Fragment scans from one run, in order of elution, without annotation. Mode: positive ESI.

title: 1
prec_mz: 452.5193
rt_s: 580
data:
  95.0853: 8
  107.9670: 4
  198.2193: 6
  200.2306: 7
  216.9268: 4
  228.2702: 8
  235.9363: 2
  244.2872: 6
  254.2822: 6
  270.3060: 7
  296.3311: 6
  298.3434: 5
  371.1671: 6
  385.8900: 4
  387.0402: 6
  392.4622: 5
  412.3868: 6
  413.2772: 6
  448.7949: 4
  450.3181: 6
  450.4027: 5
  450.8421: 6
  452.5202: 100

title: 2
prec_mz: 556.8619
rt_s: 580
data:
  90.9762: 67
  140.9590: 43
  155.0662: 39
  158.9614: 30
  203.2410: 42
  216.9229: 94
  218.9099: 31
  226.9566: 100
  270.2668: 30
  285.1434: 33
  286.9126: 45
  288.8927: 30
  337.1122: 37
  352.8915: 58
  355.1725: 32
  355.8967: 37
  397.3069: 36
  420.8708: 28
  420.9014: 84
  430.9023: 36
  513.3764: 33
  520.3896: 34
  536.6407: 35
  537.3740: 30
  537.5032: 42
  553.3756: 52
  553.4412: 34
  554.8701: 80

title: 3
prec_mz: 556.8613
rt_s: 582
data:
  150.1197: 37
  216.9237: 76
  226.9544: 100
  226.9830: 40
  255.9283: 41
  257.2481: 35
  264.9466: 28
  271.2815: 32
  284.9028: 31
  285.1833: 44
  299.1707: 44
  352.8953: 54
  354.9019: 21
  362.9138: 42
  363.2589: 26
  420.8932: 51
  422.8751: 35
  422.9037: 38
  428.3522: 25
  480.8806: 35
  488.8563: 30
  489.8821: 26
  525.3856: 32
  530.3514: 23
  546.8212: 32
  553.9013: 47
  554.3792: 57
  554.5463: 37

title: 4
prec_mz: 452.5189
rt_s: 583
data:
  90.9755: 7
  198.2189: 7
  226.2190: 6
  226.2459: 5
  226.9530: 4
  228.2711: 7
  242.2751: 6
  244.2262: 5
  266.9588: 4
  272.1179: 4
  298.3529: 7
  344.8398: 7
  358.3142: 5
  382.3047: 4
  384.2177: 3
  384.9749: 5
  393.2109: 6
  395.3132: 5
  412.2890: 4
  436.4425: 6
  439.0324: 3
  449.7558: 4
  449.7853: 4
  450.2775: 7
  450.3214: 6
  452.5186: 100

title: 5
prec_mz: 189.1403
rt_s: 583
data:
  80.9526: 16
  134.0951: 22
  149.1255: 28
  149.9319: 11
  171.1033: 15
  173.1189: 20
  189.1390: 100

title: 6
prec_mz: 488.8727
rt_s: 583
data:
  80.9544: 21
  90.9774: 22
  129.9993: 31
  158.9686: 17
  165.1246: 23
  172.1123: 22
  216.9217: 63
  218.9176: 25
  226.9529: 100
  240.9264: 21
  284.9035: 22
  286.9013: 30
  352.9039: 49
  382.3086: 14
  394.3720: 26
  420.8637: 23
  424.1650: 14
  447.3322: 21
  485.9211: 31
  486.0484: 22
  486.3510: 31
  486.4170: 18
  487.3524: 16

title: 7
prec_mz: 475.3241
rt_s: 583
data:
  88.1204: 3
  135.0001: 32
  137.0962: 13
  200.9546: 17
  205.0833: 19
  213.0104: 25
  214.9698: 26
  239.1134: 14
  251.0517: 28
  267.1572: 10
  270.9819: 20
  291.8765: 17
  293.8758: 16
  336.9275: 16
  342.1215: 3
  406.3213: 73
  407.3335: 24
  409.3403: 16
  430.3438: 17
  433.3464: 9
  435.1920: 16
  435.3650: 17
  473.2213: 17
  473.3176: 29
  473.3598: 24
  475.3270: 100

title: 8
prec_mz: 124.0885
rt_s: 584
data:
  82.0290: 23
  92.9337: 22
  105.9534: 38
  108.0704: 16
  124.0877: 100

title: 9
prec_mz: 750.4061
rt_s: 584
data:
  158.9632: 25
  226.9540: 17
  261.1222: 9
  281.0782: 9
  325.9228: 12
  331.1411: 12
  337.1232: 9
  401.2240: 11
  527.3591: 12
  667.5570: 10
  669.9917: 15
  693.3438: 11
  694.3572: 14
  695.3655: 12
  696.3531: 20
  709.3853: 100
  710.3809: 41
  711.3809: 75
  712.3807: 16
  713.3719: 9
  717.9879: 10
  727.1198: 10
  728.1451: 10
  729.9883: 12
  746.5242: 11
  747.9713: 13
  748.5090: 18
  748.7117: 9

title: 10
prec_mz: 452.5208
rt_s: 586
data:
  80.9494: 14
  107.0819: 9
  158.9642: 7
  204.9103: 3
  214.2505: 9
  216.9272: 8
  218.9220: 4
  226.2219: 8
  226.9568: 9
  228.2599: 7
  240.2636: 6
  244.2254: 6
  265.9787: 8
  270.3065: 10
  270.3392: 7
  270.9744: 10
  292.1974: 6
  298.3530: 10
  301.1267: 7
  371.1621: 6
  382.3373: 10
  426.2063: 10
  431.3535: 11
  450.2177: 8
  450.3233: 3
  452.5188: 100

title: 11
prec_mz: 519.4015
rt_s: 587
data:
  96.9221: 30
  162.9050: 15
  216.9209: 22
  217.1202: 20
  258.2997: 19
  263.1620: 98
  264.1539: 40
  265.1706: 30
  266.9560: 17
  295.0922: 23
  298.2699: 27
  308.1461: 22
  318.2046: 21
  319.1283: 26
  321.3328: 23
  385.3062: 41
  407.3503: 17
  436.1773: 21
  449.1575: 23
  449.3768: 21
  449.4106: 23
  473.9714: 33
  481.1824: 22
  487.3357: 28
  517.3725: 19
  517.4608: 23
  517.6917: 30
  519.4053: 100

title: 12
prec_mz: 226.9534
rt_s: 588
data:
  86.0978: 6
  88.9667: 6
  90.9772: 100
  91.0003: 8
  91.0667: 4
  91.9788: 2
  97.0338: 4
  97.1044: 6
  101.9366: 4
  108.9930: 4
  144.9637: 6
  158.1619: 4
  158.9649: 88
  159.0046: 7
  159.1158: 5
  159.9666: 4
  181.1230: 7
  184.0975: 7
  184.2217: 6
  184.9843: 5
  187.8728: 5
  204.2068: 3
  226.9523: 11

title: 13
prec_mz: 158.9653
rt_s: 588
data:
  90.9780: 100
  91.9826: 10
  98.1368: 4
  108.0869: 12
  158.9626: 40

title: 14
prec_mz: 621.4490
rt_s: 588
data:
  89.0647: 27
  90.9756: 20
  216.9276: 53
  226.9512: 99
  227.9529: 20
  242.8893: 22
  260.8874: 19
  266.9267: 22
  311.3019: 21
  325.9658: 19
  337.8470: 19
  362.9181: 39
  363.2632: 18
  364.2197: 20
  420.8826: 20
  430.9062: 18
  457.1049: 19
  483.3546: 28
  488.8669: 23
  498.9811: 19
  531.7876: 20
  550.4813: 21
  600.0802: 31
  614.7852: 19
  618.5016: 22
  619.4539: 21
  619.5379: 18
  621.4479: 100

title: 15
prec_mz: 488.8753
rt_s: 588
data:
  129.9859: 26
  140.9589: 38
  151.1262: 21
  158.9614: 35
  214.9625: 38
  216.9219: 46
  217.1143: 23
  218.9064: 36
  219.2309: 26
  226.9525: 100
  230.9282: 35
  240.9176: 21
  242.9203: 30
  294.9370: 34
  305.2950: 26
  352.8971: 16
  353.0489: 39
  353.2284: 14
  354.8978: 32
  362.9163: 60
  405.9215: 20
  420.8855: 36
  422.8674: 21
  428.8637: 16
  448.1036: 17
  457.3007: 18
  486.2993: 21
  487.3708: 18

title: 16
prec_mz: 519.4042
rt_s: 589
data:
  107.9670: 11
  129.9882: 10
  135.0026: 14
  158.9664: 11
  214.9264: 12
  216.9284: 11
  226.9594: 15
  230.9266: 17
  244.9252: 11
  263.1605: 43
  264.1610: 13
  270.2732: 9
  294.3063: 14
  336.9330: 12
  342.7260: 12
  380.3505: 9
  381.2966: 11
  406.3347: 13
  430.9095: 19
  444.3661: 13
  448.3943: 9
  473.3174: 17
  514.1160: 10
  516.3462: 18
  517.2842: 12
  517.3733: 19
  517.4834: 10
  519.4009: 100

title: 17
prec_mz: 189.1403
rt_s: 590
data:
  108.9058: 13
  147.9527: 18
  149.1178: 34
  149.9322: 14
  189.1390: 100

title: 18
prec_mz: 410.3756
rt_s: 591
data:
  131.0861: 7
  150.1243: 7
  153.1312: 8
  167.1716: 8
  170.1542: 8
  177.1669: 8
  207.2147: 8
  221.2445: 8
  224.1998: 9
  240.2439: 7
  278.2503: 14
  290.2532: 9
  307.2794: 8
  331.2916: 9
  338.3393: 10
  339.3509: 8
  348.3222: 20
  349.3231: 7
  350.3483: 7
  369.1997: 7
  371.1679: 7
  372.1578: 8
  376.3207: 29
  377.3082: 7
  377.3320: 6
  392.1851: 9
  393.3519: 8
  410.3772: 100

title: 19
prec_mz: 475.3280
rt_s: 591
data:
  90.9791: 12
  105.0359: 13
  107.9708: 13
  139.0488: 7
  184.8836: 9
  200.9553: 33
  201.9628: 11
  226.9531: 12
  227.9552: 10
  242.9320: 12
  249.1567: 8
  271.9830: 11
  342.8466: 9
  360.3246: 10
  365.1460: 15
  405.9164: 10
  406.2573: 11
  406.3258: 17
  406.9355: 8
  414.2710: 11
  423.0545: 11
  433.3542: 9
  437.3073: 9
  457.3122: 9
  458.3129: 9
  471.5381: 10
  473.3233: 35
  475.3269: 100

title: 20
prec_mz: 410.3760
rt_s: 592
data:
  109.1071: 15
  111.1161: 26
  128.1026: 14
  160.9722: 13
  193.1547: 15
  199.0939: 14
  212.2029: 14
  216.9262: 17
  226.2099: 13
  226.9588: 13
  235.2025: 18
  254.2370: 17
  276.9155: 16
  278.2053: 14
  320.3374: 13
  334.2635: 13
  334.3071: 15
  338.3411: 29
  348.3276: 34
  349.1846: 15
  350.3310: 32
  375.3206: 14
  376.3185: 66
  377.3401: 16
  394.3487: 15
  408.2938: 13
  408.3459: 15
  410.3749: 100

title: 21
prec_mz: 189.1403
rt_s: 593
data:
  80.9472: 8
  121.9915: 11
  149.1141: 15
  150.1293: 13
  165.9465: 17
  189.1388: 100

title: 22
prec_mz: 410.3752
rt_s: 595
data:
  123.1152: 10
  135.0810: 12
  136.1216: 13
  150.1318: 11
  156.1386: 11
  167.1331: 11
  190.0062: 12
  196.1675: 13
  212.1921: 11
  224.2000: 12
  266.2406: 11
  296.0496: 10
  302.2477: 11
  307.1925: 12
  316.2650: 10
  316.2968: 11
  333.2953: 11
  338.3476: 33
  351.3376: 10
  365.3327: 10
  367.3649: 12
  376.3191: 66
  377.3250: 16
  393.3533: 12
  408.2336: 11
  408.3503: 10
  408.4066: 11
  410.3761: 100

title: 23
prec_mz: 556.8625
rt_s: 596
data:
  158.9640: 19
  200.9348: 15
  200.9545: 17
  216.9257: 30
  218.9153: 16
  226.9533: 100
  270.9799: 13
  284.9148: 15
  294.9343: 41
  312.2958: 16
  313.1792: 18
  354.8904: 16
  362.9323: 19
  366.9085: 16
  405.9128: 15
  413.3848: 19
  420.8796: 13
  422.8909: 16
  422.9239: 17
  430.9054: 14
  431.9388: 20
  478.8525: 19
  502.8688: 19
  536.5242: 14
  554.3720: 32
  554.5551: 15
  555.1127: 19
  555.2253: 16

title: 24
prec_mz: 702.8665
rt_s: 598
data:
  158.9643: 22
  161.9662: 14
  220.9341: 13
  226.9532: 100
  242.9169: 24
  263.8463: 12
  288.9184: 12
  294.9351: 11
  309.1037: 16
  362.2392: 15
  362.9258: 29
  365.1198: 12
  430.9136: 29
  434.8973: 15
  448.8447: 11
  565.0035: 13
  566.8798: 18
  634.4205: 13
  669.9856: 12
  682.1506: 12
  684.3980: 13
  696.8508: 12
  698.4880: 17
  698.9874: 83
  699.4880: 94
  699.6736: 13
  699.9916: 44
  700.4841: 58

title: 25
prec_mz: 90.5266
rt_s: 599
data:
  79.0175: 84
  81.9188: 4
  87.0049: 7
  88.0027: 7
  88.0230: 100
  88.0550: 7
  88.1148: 5
  89.0045: 6

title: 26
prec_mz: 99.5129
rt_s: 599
data:
  78.9966: 24
  79.0143: 46
  80.9383: 23
  87.0030: 33
  88.0031: 40
  88.0244: 100
  88.0401: 29
  88.1073: 14
  95.0365: 27
  96.0071: 24
  97.0086: 99
  97.0287: 31
  97.9553: 37

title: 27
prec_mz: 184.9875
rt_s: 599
data:
  84.9599: 38
  99.9691: 69
  101.9685: 16
  102.9779: 25
  114.9521: 18
  115.9662: 16
  117.9789: 29
  119.0009: 21
  119.9624: 21
  125.9864: 33
  126.9665: 16
  127.9680: 26
  127.9822: 21
  128.9847: 17
  140.9965: 16
  143.9583: 96
  143.9969: 70
  144.9144: 17
  145.9547: 30
  145.9915: 18
  159.9688: 16
  160.9747: 21
  161.9690: 100
  162.0067: 28
  163.9426: 22
  163.9633: 16
  179.9795: 33
  180.0210: 17

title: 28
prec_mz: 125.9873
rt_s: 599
data:
  84.9593: 100
  93.0313: 22
  93.9820: 19
  98.9624: 17
  102.9673: 19
  115.0396: 26
  116.9774: 10
  120.9891: 21
  125.9857: 32

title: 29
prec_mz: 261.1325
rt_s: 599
data:
  80.9490: 7
  90.9760: 11
  129.9947: 8
  161.9990: 2
  172.0861: 7
  203.1327: 5
  205.9134: 5
  217.1403: 5
  218.9417: 4
  219.8998: 7
  220.9323: 14
  227.0398: 5
  232.9281: 4
  238.9195: 6
  238.9410: 8
  239.9635: 8
  248.9067: 7
  254.9310: 5
  255.0120: 2
  261.1312: 100

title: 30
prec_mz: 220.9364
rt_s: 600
data:
  90.9764: 100
  102.9455: 11
  143.9564: 49
  143.9970: 36
  162.0041: 36
  179.9007: 43
  179.9808: 50
  198.9568: 48
  199.9514: 38
  204.9692: 36
  218.9682: 59
  219.0890: 34
  220.9340: 44

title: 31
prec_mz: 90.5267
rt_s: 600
data:
  79.0178: 58
  79.0621: 1
  80.0152: 2
  82.0125: 6
  83.9980: 7
  87.0030: 2
  88.0027: 8
  88.0236: 100
  88.0812: 2
  88.9631: 2
  89.0251: 6

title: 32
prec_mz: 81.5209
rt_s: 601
data:
  75.0133: 12
  79.0175: 100
  79.1240: 2

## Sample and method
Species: Homo sapiens
MS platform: maXis
Sample: material: phone surface swab; time: 4 months after first collection (Time2); extract: ethanol-water (1:1); method: maXis Impact, ESI positive
Project: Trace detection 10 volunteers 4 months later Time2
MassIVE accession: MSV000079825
